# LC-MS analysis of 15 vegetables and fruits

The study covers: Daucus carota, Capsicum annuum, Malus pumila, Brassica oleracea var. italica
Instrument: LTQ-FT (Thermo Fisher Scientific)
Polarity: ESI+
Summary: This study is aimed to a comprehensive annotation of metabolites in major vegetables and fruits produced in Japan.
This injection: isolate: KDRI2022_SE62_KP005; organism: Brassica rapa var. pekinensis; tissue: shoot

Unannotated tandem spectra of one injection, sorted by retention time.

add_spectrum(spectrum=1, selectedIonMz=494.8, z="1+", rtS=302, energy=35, peak_list={453.8: 1000, 471.3: 112})

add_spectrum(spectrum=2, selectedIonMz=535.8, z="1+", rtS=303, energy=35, peak_list={513.8: 1000, 489.7: 519, 513.2: 483, 518.3: 460, 483.0: 419, 262.5: 251, 503.4: 212, 519.5: 197, 492.7: 178, 527.1: 157, 301.8: 143, 218.1: 137, 491.3: 136, 328.3: 127, 372.3: 126, 394.2: 126, 428.2: 117, 416.3: 111})

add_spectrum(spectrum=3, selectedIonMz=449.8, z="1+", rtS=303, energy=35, peak_list={405.0: 1000, 443.6: 910, 402.9: 892, 372.6: 697, 389.3: 650, 194.7: 491, 375.9: 422, 359.3: 401, 360.0: 388, 440.4: 363, 403.9: 360, 432.0: 341, 421.6: 315, 252.7: 312, 419.9: 298, 380.3: 288, 424.7: 285, 405.8: 279})

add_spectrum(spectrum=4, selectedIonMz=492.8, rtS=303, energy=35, peak_list={451.7: 1000, 439.1: 373, 464.1: 267, 474.3: 247, 483.7: 222, 463.5: 155, 433.3: 151, 469.5: 134, 281.1: 129, 470.4: 126, 475.3: 112, 434.9: 102, 472.8: 85, 219.0: 80, 163.0: 77, 333.9: 76, 415.3: 68, 352.3: 67})

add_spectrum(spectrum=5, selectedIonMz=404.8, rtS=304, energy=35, peak_list={363.9: 1000, 358.2: 232, 384.2: 224, 386.9: 184, 375.2: 170, 386.1: 123, 362.8: 96, 345.3: 86, 315.0: 83, 285.2: 57, 330.6: 55, 182.1: 55, 284.3: 49, 176.0: 49, 361.8: 44, 292.2: 43, 382.0: 41, 290.2: 41})

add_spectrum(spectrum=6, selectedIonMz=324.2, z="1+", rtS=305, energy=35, peak_list={268.1: 1000, 212.1: 34})

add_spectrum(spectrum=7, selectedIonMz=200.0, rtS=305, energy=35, peak_list={158.8: 1000, 182.1: 74, 171.9: 58, 153.9: 42, 176.9: 26})

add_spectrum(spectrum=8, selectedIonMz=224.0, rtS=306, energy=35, peak_list={182.9: 1000, 206.1: 578, 196.0: 222, 178.0: 75, 188.1: 69, 207.3: 67, 208.2: 62, 181.9: 49, 200.7: 47, 162.1: 43, 180.1: 34, 163.9: 27, 215.4: 25, 84.0: 24, 167.0: 22, 194.0: 21, 178.9: 20})

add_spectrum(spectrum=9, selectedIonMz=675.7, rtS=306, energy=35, peak_list={645.4: 1000, 649.8: 972, 549.8: 742, 657.0: 710, 563.2: 651, 633.2: 502, 557.7: 440, 616.3: 355, 675.8: 146})

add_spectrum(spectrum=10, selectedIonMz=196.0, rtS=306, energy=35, peak_list={154.8: 1000, 178.0: 271, 168.0: 170, 150.0: 102, 139.0: 75, 151.9: 68, 149.3: 57, 138.1: 51, 147.8: 45, 133.0: 43, 172.5: 40, 136.0: 37, 175.5: 34, 161.2: 33, 160.1: 32, 196.3: 30, 123.7: 27, 174.9: 26})

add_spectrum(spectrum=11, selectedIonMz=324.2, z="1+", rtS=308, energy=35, peak_list={268.1: 1000, 212.0: 34})

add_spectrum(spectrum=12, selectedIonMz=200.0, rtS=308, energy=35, peak_list={158.8: 1000, 182.0: 118, 171.9: 60, 176.9: 22})

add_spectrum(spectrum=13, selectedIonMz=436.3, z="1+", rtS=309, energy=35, peak_list={390.9: 1000, 279.1: 30, 394.9: 29, 260.3: 28})

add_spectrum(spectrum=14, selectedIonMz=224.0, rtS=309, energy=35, peak_list={182.9: 1000, 205.9: 334, 206.9: 130, 177.9: 67, 196.1: 59, 164.1: 58, 200.7: 46, 210.0: 41, 147.8: 41, 204.0: 39, 180.0: 38, 208.1: 34, 193.7: 31, 187.8: 28, 177.0: 21, 181.3: 20})

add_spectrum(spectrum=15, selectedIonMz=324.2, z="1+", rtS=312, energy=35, peak_list={268.1: 1000, 212.0: 28})

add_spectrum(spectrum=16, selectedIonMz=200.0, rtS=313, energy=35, peak_list={158.9: 1000, 182.0: 112, 172.1: 27, 154.0: 24})

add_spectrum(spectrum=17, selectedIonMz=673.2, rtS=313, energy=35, peak_list={658.8: 1000, 628.6: 839, 411.0: 775, 673.5: 696, 655.0: 670, 619.5: 381, 632.2: 251, 613.7: 183})

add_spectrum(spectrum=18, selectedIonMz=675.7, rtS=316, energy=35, peak_list={634.7: 1000, 564.8: 978, 630.2: 955, 639.4: 718, 652.6: 689, 665.4: 660, 331.2: 637, 629.4: 518, 632.6: 323, 658.3: 298, 437.6: 298, 606.5: 274})

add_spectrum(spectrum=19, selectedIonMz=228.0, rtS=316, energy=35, peak_list={186.9: 1000, 210.0: 136, 182.0: 72, 200.0: 31, 211.1: 24})

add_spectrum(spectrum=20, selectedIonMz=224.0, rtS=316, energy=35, peak_list={182.9: 1000, 206.0: 521, 208.0: 149, 207.0: 116, 195.9: 100, 178.1: 63, 163.9: 58, 188.1: 42, 179.9: 41, 200.8: 40, 145.8: 40, 131.9: 31, 168.0: 30, 204.2: 25, 169.8: 24, 150.0: 23})

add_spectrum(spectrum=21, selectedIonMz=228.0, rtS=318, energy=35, peak_list={186.8: 1000, 210.1: 112, 182.1: 40, 211.1: 26, 199.9: 25, 193.1: 25})

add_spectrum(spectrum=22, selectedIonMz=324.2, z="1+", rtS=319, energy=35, peak_list={269.1: 1000, 268.1: 279, 307.1: 37, 213.1: 27})

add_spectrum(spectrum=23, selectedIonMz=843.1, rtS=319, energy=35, peak_list={790.9: 1000, 761.0: 469, 785.9: 116})

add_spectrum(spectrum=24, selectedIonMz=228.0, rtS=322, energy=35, peak_list={186.8: 1000, 210.1: 77, 182.0: 38, 209.2: 27, 193.1: 26, 200.1: 20})

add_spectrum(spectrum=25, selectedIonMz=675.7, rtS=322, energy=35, peak_list={667.3: 1000, 671.8: 869, 614.5: 658, 658.3: 535, 630.4: 518, 335.6: 446, 517.3: 346, 497.8: 272})

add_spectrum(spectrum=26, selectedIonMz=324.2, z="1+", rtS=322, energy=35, peak_list={269.1: 1000, 268.1: 320, 213.0: 36, 307.0: 34, 212.1: 24})

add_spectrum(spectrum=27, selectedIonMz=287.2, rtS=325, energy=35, peak_list={269.2: 1000, 245.8: 658, 224.9: 500, 199.0: 495, 257.0: 365, 270.1: 268, 186.9: 235, 223.0: 233, 124.8: 180, 230.9: 180, 205.3: 163, 250.9: 153, 217.2: 147, 174.9: 146, 149.0: 138, 160.9: 135, 268.5: 128, 162.5: 126})

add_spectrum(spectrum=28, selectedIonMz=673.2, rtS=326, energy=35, peak_list={649.7: 1000, 514.9: 875, 652.3: 808, 344.3: 770, 642.7: 685, 654.8: 666, 599.8: 299, 645.0: 260})

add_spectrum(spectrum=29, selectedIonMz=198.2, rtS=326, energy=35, peak_list={82.9: 1000, 97.0: 885, 107.0: 845, 80.9: 562, 180.0: 553, 92.9: 511, 120.9: 502, 94.9: 490, 68.9: 475, 110.9: 455, 156.9: 390, 113.9: 349, 100.0: 330, 128.0: 297, 125.0: 266, 79.0: 250, 134.9: 200, 66.8: 188})

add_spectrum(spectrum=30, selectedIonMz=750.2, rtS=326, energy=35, peak_list={730.6: 1000, 731.7: 410, 750.4: 227})

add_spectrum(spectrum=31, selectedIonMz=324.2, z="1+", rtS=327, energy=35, peak_list={269.1: 1000, 268.2: 243, 213.2: 24})

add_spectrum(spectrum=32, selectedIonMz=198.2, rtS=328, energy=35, peak_list={96.8: 1000, 82.8: 960, 106.9: 615, 180.0: 582, 68.8: 491, 121.0: 481, 80.9: 454, 92.9: 432, 94.9: 414, 111.0: 350, 99.9: 328, 156.9: 299, 128.1: 280, 78.8: 265, 113.9: 218, 135.0: 176, 85.9: 173, 125.0: 153})

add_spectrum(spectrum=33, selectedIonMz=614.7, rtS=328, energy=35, peak_list={281.3: 1000, 595.6: 751, 526.8: 571, 572.9: 493, 303.2: 441, 555.5: 414, 307.2: 361, 549.3: 316, 576.9: 311})

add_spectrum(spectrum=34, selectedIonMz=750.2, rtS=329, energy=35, peak_list={732.3: 1000, 701.7: 848, 708.6: 510})

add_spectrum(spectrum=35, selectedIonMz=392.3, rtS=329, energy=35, peak_list={148.9: 1000, 150.0: 395, 166.8: 259, 280.0: 217, 350.9: 211, 374.8: 118, 379.7: 117, 279.2: 96, 347.1: 90, 262.0: 81, 260.9: 74, 380.5: 49, 168.0: 47, 120.9: 47, 302.9: 45, 367.7: 30, 139.7: 27, 374.1: 26})

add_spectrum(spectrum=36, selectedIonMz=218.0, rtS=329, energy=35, peak_list={199.8: 1000, 176.9: 390, 190.1: 153, 176.3: 98, 172.0: 59, 217.8: 37, 200.9: 37, 174.0: 32, 189.3: 25, 130.0: 21})

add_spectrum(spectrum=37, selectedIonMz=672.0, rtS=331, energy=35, peak_list={625.8: 1000, 612.7: 974, 363.4: 873, 636.7: 542, 631.3: 524, 554.6: 494, 654.1: 469, 644.2: 451, 653.5: 321, 605.2: 169, 550.9: 169})

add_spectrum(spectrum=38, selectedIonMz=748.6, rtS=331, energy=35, peak_list={725.1: 1000, 731.8: 742, 348.0: 495, 414.1: 368, 688.7: 265, 728.6: 261, 604.0: 190, 708.8: 132})

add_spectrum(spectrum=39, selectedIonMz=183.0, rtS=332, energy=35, peak_list={141.8: 1000, 164.9: 35})

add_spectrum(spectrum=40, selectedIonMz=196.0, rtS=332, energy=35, peak_list={154.9: 1000, 177.9: 254, 139.0: 190, 168.0: 105, 150.1: 90, 151.9: 68, 154.2: 49, 148.0: 36, 135.1: 28, 161.2: 27, 138.0: 27, 179.1: 24, 95.0: 22, 166.1: 21, 124.0: 21, 122.0: 20})

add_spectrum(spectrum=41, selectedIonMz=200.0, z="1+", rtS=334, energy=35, peak_list={158.8: 1000, 182.1: 64, 172.1: 37, 176.8: 26, 154.0: 20})

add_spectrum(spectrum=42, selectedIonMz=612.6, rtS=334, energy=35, peak_list={594.2: 1000, 566.0: 651, 522.3: 491, 292.9: 454, 355.0: 405, 588.7: 386, 534.0: 334, 536.2: 333, 599.3: 220, 595.4: 174, 281.4: 93, 498.8: 93, 587.6: 92})

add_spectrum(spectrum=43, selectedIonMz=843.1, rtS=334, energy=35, peak_list={814.0: 1000, 824.5: 106})

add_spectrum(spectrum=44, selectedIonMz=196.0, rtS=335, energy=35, peak_list={154.8: 1000, 139.0: 190, 178.1: 189, 168.0: 145, 152.0: 102, 137.9: 52, 132.9: 46, 172.7: 43, 150.0: 38, 134.0: 33, 104.8: 28, 147.9: 27, 98.0: 26, 122.0: 23, 160.4: 21, 83.9: 20})

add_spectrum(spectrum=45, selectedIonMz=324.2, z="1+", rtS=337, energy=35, peak_list={268.1: 1000, 212.0: 33})

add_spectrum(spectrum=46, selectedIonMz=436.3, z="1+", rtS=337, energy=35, peak_list={390.9: 1000, 279.1: 38, 260.6: 34, 149.0: 22, 394.7: 21})

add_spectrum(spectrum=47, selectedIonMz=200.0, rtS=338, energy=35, peak_list={158.9: 1000, 182.0: 51, 172.0: 28})

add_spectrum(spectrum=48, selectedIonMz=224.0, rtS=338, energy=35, peak_list={182.8: 1000, 206.0: 206, 207.0: 151, 207.9: 144, 196.0: 89, 178.0: 85, 200.8: 46, 179.9: 43, 164.2: 36, 187.9: 28, 204.2: 20})

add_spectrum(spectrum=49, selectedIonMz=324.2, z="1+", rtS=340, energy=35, peak_list={268.1: 1000, 212.0: 33})

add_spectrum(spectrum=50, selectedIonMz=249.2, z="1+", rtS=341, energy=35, peak_list={173.0: 1000, 114.9: 360, 231.0: 112, 174.9: 99, 116.9: 87, 100.8: 54, 193.0: 27, 207.9: 25, 221.0: 23, 202.9: 21})

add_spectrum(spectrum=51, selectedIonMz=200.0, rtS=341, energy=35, peak_list={158.9: 1000, 182.0: 67, 176.6: 21})

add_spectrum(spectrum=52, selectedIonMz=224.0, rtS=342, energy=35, peak_list={182.9: 1000, 206.0: 372, 207.0: 160, 208.0: 128, 182.2: 95, 177.9: 79, 196.1: 62, 164.1: 53, 176.3: 51, 193.2: 44, 200.9: 39, 177.2: 35, 148.1: 35, 180.9: 27, 203.4: 24, 146.1: 24, 162.2: 23, 188.1: 23})

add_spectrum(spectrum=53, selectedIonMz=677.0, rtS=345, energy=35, peak_list={641.4: 1000, 615.4: 595, 596.8: 513, 657.1: 411, 658.1: 280, 390.1: 171, 485.0: 96})

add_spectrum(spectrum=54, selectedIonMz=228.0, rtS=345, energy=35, peak_list={186.8: 1000, 210.0: 90, 200.1: 30, 209.1: 27, 182.0: 24})

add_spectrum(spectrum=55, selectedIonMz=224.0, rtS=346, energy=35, peak_list={182.8: 1000, 206.0: 309, 207.0: 177, 208.0: 169, 200.8: 122, 196.0: 107, 178.1: 49, 163.9: 45, 176.1: 40, 145.9: 35, 188.1: 28, 113.8: 28, 123.5: 26, 167.9: 25, 152.0: 23, 181.1: 21, 160.1: 21, 194.1: 20})

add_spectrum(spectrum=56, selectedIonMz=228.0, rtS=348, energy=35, peak_list={186.8: 1000, 210.0: 58, 182.1: 43, 199.9: 31})

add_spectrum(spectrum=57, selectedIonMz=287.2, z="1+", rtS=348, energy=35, peak_list={269.1: 1000, 246.0: 543, 198.9: 365, 259.1: 351, 149.1: 253, 229.4: 213, 225.0: 183, 174.9: 143, 94.9: 136, 241.0: 133, 217.5: 129, 161.2: 113, 248.8: 105, 125.0: 99, 190.1: 90, 186.8: 90, 110.9: 81, 189.0: 62})

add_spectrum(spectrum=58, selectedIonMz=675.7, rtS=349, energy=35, peak_list={656.6: 1000, 546.9: 948, 637.9: 917, 567.3: 875, 649.7: 521, 605.3: 480, 675.5: 438})

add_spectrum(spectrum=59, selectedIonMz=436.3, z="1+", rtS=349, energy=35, peak_list={392.2: 1000, 391.5: 318, 419.2: 125, 401.7: 90, 339.4: 74, 425.0: 69, 428.1: 69, 396.0: 58, 159.1: 42, 280.0: 35, 149.1: 29, 269.0: 27, 279.4: 23, 239.5: 22})

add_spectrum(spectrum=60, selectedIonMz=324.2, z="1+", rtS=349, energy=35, peak_list={269.1: 1000, 268.1: 314, 307.0: 28, 212.0: 27, 213.1: 26, 283.7: 22})

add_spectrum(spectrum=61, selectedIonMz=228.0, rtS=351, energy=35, peak_list={186.9: 1000, 210.0: 84, 182.0: 36, 200.0: 30})

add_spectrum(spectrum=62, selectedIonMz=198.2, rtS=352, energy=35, peak_list={82.9: 1000, 96.9: 966, 106.9: 494, 94.9: 438, 68.9: 433, 93.0: 376, 121.0: 359, 80.9: 348, 179.9: 312, 113.9: 310, 99.9: 247, 110.9: 232, 156.9: 229, 127.9: 221, 85.9: 180, 139.1: 172, 78.9: 157, 125.0: 154})

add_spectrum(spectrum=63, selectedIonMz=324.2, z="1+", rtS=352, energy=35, peak_list={269.2: 1000, 268.1: 267, 213.0: 26})

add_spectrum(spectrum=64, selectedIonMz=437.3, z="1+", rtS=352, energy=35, peak_list={392.1: 1000, 391.0: 254, 418.9: 159, 396.0: 74, 419.8: 59, 311.2: 53, 265.4: 52, 221.3: 34, 275.5: 34, 362.8: 34, 428.3: 33, 149.1: 27, 358.6: 26, 327.2: 24, 280.4: 22, 378.3: 22, 251.1: 21})

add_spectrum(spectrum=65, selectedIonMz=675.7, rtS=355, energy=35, peak_list={656.6: 1000, 666.4: 755, 547.7: 459, 658.0: 250, 634.8: 205, 629.6: 171, 585.5: 159})

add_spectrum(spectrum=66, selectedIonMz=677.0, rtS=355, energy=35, peak_list={663.7: 1000, 649.7: 843, 625.8: 699, 549.9: 450, 613.1: 448, 384.9: 385, 659.0: 341, 517.8: 278, 640.5: 277, 628.5: 271, 635.8: 216})

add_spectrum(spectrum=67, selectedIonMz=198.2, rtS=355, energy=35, peak_list={82.8: 1000, 97.0: 851, 121.0: 594, 80.9: 589, 106.9: 559, 92.9: 539, 94.9: 539, 68.9: 525, 180.1: 508, 110.9: 504, 156.8: 449, 114.0: 387, 100.0: 348, 128.0: 334, 85.9: 297, 124.9: 290, 78.9: 272, 71.9: 216})

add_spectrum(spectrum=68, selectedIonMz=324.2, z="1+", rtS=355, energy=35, peak_list={269.2: 1000, 268.2: 233, 213.1: 21})

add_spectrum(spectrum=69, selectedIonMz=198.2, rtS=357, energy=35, peak_list={96.9: 1000, 82.9: 877, 107.0: 644, 95.0: 584, 80.9: 513, 121.0: 488, 180.1: 443, 68.9: 424, 92.9: 402, 111.0: 359, 100.0: 299, 156.9: 297, 128.1: 284, 114.0: 282, 124.9: 244, 156.2: 217, 86.0: 205, 135.1: 201})

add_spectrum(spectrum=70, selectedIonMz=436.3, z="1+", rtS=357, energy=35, peak_list={391.9: 1000, 395.7: 58, 393.3: 33, 239.4: 28, 279.9: 28, 419.3: 22})

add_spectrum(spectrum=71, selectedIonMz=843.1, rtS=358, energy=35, peak_list={807.4: 1000, 672.8: 381, 687.2: 372, 772.6: 111})

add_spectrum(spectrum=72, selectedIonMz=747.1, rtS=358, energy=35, peak_list={736.0: 1000, 634.5: 401, 601.4: 361})

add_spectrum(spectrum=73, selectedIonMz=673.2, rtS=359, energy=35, peak_list={634.7: 1000, 613.7: 682, 643.9: 668, 550.2: 323, 631.6: 257})

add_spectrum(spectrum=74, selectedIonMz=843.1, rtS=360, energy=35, peak_list={773.5: 1000, 791.4: 396, 805.8: 321, 802.7: 243, 586.7: 121, 801.3: 121, 824.6: 121})
